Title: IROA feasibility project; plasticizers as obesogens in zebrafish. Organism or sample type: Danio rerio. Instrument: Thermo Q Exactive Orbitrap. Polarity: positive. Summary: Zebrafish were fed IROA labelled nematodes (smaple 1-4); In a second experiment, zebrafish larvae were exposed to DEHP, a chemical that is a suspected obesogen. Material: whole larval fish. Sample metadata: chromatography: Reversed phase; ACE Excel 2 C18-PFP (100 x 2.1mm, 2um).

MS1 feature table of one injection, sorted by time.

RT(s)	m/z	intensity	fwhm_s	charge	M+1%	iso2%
365	82.022	4.7e4	8	-	-	-
365	559.151	3.6e5	2	1	24	6
365	138.043	2.2e5	2	-	-	-
365	307.043	2.1e5	3	1	10	8
365	163.026	2.0e5	3	2	12	-
365	408.149	2.0e5	2	1	17	-
365	537.167	1.3e5	2	1	28	-
365	353.039	9.4e4	3	1	16	-
365	314.145	6.4e4	2	1	17	-
365	315.092	4.8e4	2	-	-	-
366	83.536	7.2e4	3	-	-	-
366	271.104	6.4e4	2	-	-	-
367	77.999	5.1e4	5	-	-	-
368	122.547	9.9e4	1	-	-	-
368	124.076	8.3e4	3	-	-	-
370	77.999	5.9e4	3	-	-	-
370	143.070	6.9e4	3	-	-	-
370	125.059	1.8e5	3	1	9	-
370	183.063	1.8e5	3	1	7	-
370	161.081	6.2e4	3	-	-	-
371	129.536	9.5e4	3	-	-	-
372	83.536	7.8e4	6	-	-	-
372	239.102	8.1e4	3	1	14	-
372	88.076	1.1e5	42	-	-	-
372	156.102	4.6e4	3	-	-	-
373	77.999	5.4e4	3	-	-	-
374	306.081	2.0e5	3	1	10	-
374	206.102	1.2e5	2	-	-	-
374	202.093	6.9e4	2	2	25	-
374	85.076	9.0e4	13	-	-	-
374	241.154	4.8e4	4	-	-	-
375	190.993	7.5e4	113	-	-	-
375	137.069	1.3e5	3	-	-	-
375	83.536	1.1e5	22	-	-	-
375	76.039	5.2e4	227	-	-	-
375	165.863	4.5e4	2	-	-	-
376	131.081	3.1e5	46	-	-	-
376	109.074	2.0e5	3	-	-	-
376	170.100	6.9e4	3	-	-	-
376	87.092	5.8e4	66	-	-	-
376	103.054	2.8e5	3	1	13	-
376	155.079	2.4e5	3	-	-	-
376	107.049	1.1e5	3	-	-	-
376	77.038	8.9e4	3	-	-	-
376	164.994	7.6e4	101	-	-	-
376	138.092	7.4e4	2	-	-	-
376	156.966	7.1e4	108	-	-	-
376	81.014	6.8e4	2	-	-	-
376	113.069	6.4e4	2	-	-	-
376	91.054	6.1e4	3	-	-	-
376	210.050	6.1e4	3	-	-	-
376	256.058	5.5e4	3	-	-	-
376	194.088	3.2e5	2	-	-	-
376	131.049	3.1e5	3	1	12	-
376	125.097	2.1e5	2	-	-	-
376	186.956	1.4e5	182	-	-	-
376	173.103	1.1e5	3	-	-	-
376	100.529	5.1e4	6	-	-	-
376	246.143	4.6e4	2	-	-	-
376	99.014	1.2e5	97	-	-	-
376	250.038	1.1e5	3	-	-	-
376	108.517	6.5e4	4	-	-	-
377	111.541	6.3e4	4	-	-	-
377	87.004	4.5e4	18	-	-	-
377	113.963	3.3e5	99	-	-	-
377	108.536	8.0e4	3	-	-	-
377	161.003	7.0e4	102	-	-	-
377	202.093	1.1e5	2	2	29	-
377	77.999	6.6e4	11	-	-	-
377	206.102	2.3e5	2	-	-	-
377	85.076	1.2e5	56	-	-	-
377	162.002	5.7e4	89	-	-	-
377	75.055	5.7e4	56	-	-	-
377	141.071	4.8e4	5	-	-	-
377	168.077	4.6e4	2	-	-	-
377	129.066	9.5e4	58	-	-	-
377	90.506	4.8e4	1	-	-	-
378	118.123	1.9e5	5	1	7	-
378	224.041	1.2e5	2	-	-	-
378	76.039	5.1e4	61	-	-	-
378	244.128	5.0e4	5	-	-	-
378	191.138	6.4e4	2	-	-	-
378	108.081	4.9e4	10	-	-	-
379	119.001	8.1e4	110	-	-	-
379	102.055	8.1e4	67	-	-	-
381	90.503	6.8e4	13	-	-	-
381	175.119	6.1e4	2	-	-	-
381	362.156	2.4e5	2	1	14	-
381	275.074	9.3e4	2	-	-	-
382	220.116	6.0e4	3	1	18	15
382	228.133	1.2e5	3	-	-	-
383	83.037	6.8e4	11	-	-	-
384	212.091	2.2e5	2	1	12	-
384	152.056	1.4e5	2	-	-	-
384	268.104	7.9e4	2	-	-	-
384	131.974	6.8e4	82	-	-	-
384	124.037	4.6e4	66	-	-	-
385	323.068	4.5e4	2	2	32	-
386	77.999	6.2e4	6	-	-	-
386	253.074	5.1e4	2	2	21	-
386	113.060	1.8e5	14	1	6	-
389	185.627	2.4e5	5	2	21	-
389	370.245	5.4e4	5	1	23	-
389	241.104	4.8e4	3	-	-	-
390	287.076	7.3e4	2	2	31	-
390	219.125	2.9e5	3	-	-	-
390	123.080	1.4e5	10	-	-	-
390	212.111	1.3e5	2	1	13	-
390	90.521	8.3e4	2	-	-	-
391	189.123	4.6e4	3	-	-	-
391	239.102	1.5e5	2	1	11	-
392	143.040	1.3e5	93	-	-	-
392	228.133	3.0e5	2	-	-	-
392	220.116	1.7e5	2	1	14	-
392	150.091	5.3e4	3	-	-	-
393	140.107	1.1e5	11	1	8	-
393	83.037	6.6e4	10	-	-	-
394	285.082	1.3e5	2	1	10	-
394	153.040	9.7e4	2	-	-	-
394	128.118	4.8e4	53	-	-	-
394	90.550	7.2e4	10	-	-	-
395	252.072	6.2e4	2	-	-	-
396	287.076	1.3e5	2	2	20	-
396	89.507	1.4e5	30	-	-	-
396	159.112	8.9e4	2	-	-	-
397	107.541	3.7e5	3	-	-	-
397	150.049	9.7e4	2	2	11	-
397	91.524	9.5e4	25	-	-	-
397	98.536	7.3e4	2	-	-	-
397	242.099	7.1e4	2	-	-	-
397	119.551	6.7e4	2	-	-	-
397	110.044	5.8e4	2	-	-	-
397	128.054	3.8e5	2	-	-	-
397	228.133	1.8e5	2	-	-	-
397	201.043	9.6e4	3	-	-	-
397	159.054	6.2e4	2	-	-	-
397	118.030	5.0e4	2	-	-	-
397	353.149	4.7e4	2	-	-	-
397	124.087	1.4e5	92	1	7	-
397	115.075	9.2e4	3	-	-	-
397	182.052	6.3e4	2	-	-	-
397	216.099	6.2e4	5	-	-	-
397	265.080	5.3e4	2	-	-	-
398	127.050	3.7e5	2	-	-	-
398	170.544	1.1e5	2	2	12	-
398	166.122	7.5e4	10	-	-	-
398	122.547	3.1e5	1	-	-	-
399	240.180	3.1e5	2	1	11	-
399	134.045	2.7e5	2	1	5	-
399	212.149	1.2e5	2	-	-	-
399	210.112	1.2e5	18	1	15	-
399	126.044	5.9e4	2	-	-	-
400	90.548	7.6e4	26	-	-	-
400	307.079	6.1e4	2	2	28	-
400	232.128	2.6e5	2	-	-	-
400	224.110	1.3e5	2	1	13	-
400	90.521	9.1e4	6	-	-	-
401	90.503	8.3e4	21	-	-	-
401	210.062	5.5e4	2	-	-	-
402	299.082	1.6e5	2	2	30	-
402	83.536	9.1e4	11	-	-	-
402	233.092	1.7e5	2	1	13	-
402	243.126	1.4e5	2	-	-	-
403	250.093	6.3e4	2	-	-	-
404	147.076	1.4e5	2	-	-	-
404	228.134	8.7e4	2	-	-	-
404	100.076	5.2e4	20	-	-	-
404	97.514	1.3e5	99	-	-	-
404	234.123	8.5e4	5	1	15	-
404	367.149	6.8e4	2	1	20	-
404	189.076	5.1e4	2	-	-	-
404	171.066	5.0e4	2	-	-	-
405	303.166	5.4e4	2	-	-	-
406	77.999	7.1e4	6	-	-	-
406	233.092	2.2e5	2	1	15	-
406	243.126	1.9e5	2	-	-	-
406	152.107	6.5e4	2	-	-	-
406	171.059	5.0e4	2	-	-	-
407	247.167	1.2e5	21	1	13	-
407	393.086	6.9e4	2	1	19	-
407	186.149	5.5e4	2	-	-	-
407	83.536	7.9e4	2	-	-	-
408	159.065	7.1e4	3	-	-	-
409	90.521	9.9e4	4	-	-	-
409	237.087	8.3e4	2	1	24	-
409	247.120	5.3e4	2	-	-	-
409	240.105	3.0e5	2	1	14	-
409	189.123	1.8e5	2	1	11	-
409	90.548	7.9e4	9	-	-	-
409	180.159	6.1e4	2	-	-	-
410	201.073	5.7e4	2	-	-	-
410	90.506	6.9e4	3	-	-	-
410	215.655	4.8e4	2	-	-	-
411	165.113	7.2e4	3	-	-	-
411	90.503	8.2e4	5	-	-	-
411	170.117	7.5e4	2	-	-	-
411	124.112	1.1e5	3	-	-	-
412	83.037	7.0e4	15	-	-	-
412	220.116	5.6e4	2	-	-	-
412	228.133	9.9e4	2	-	-	-
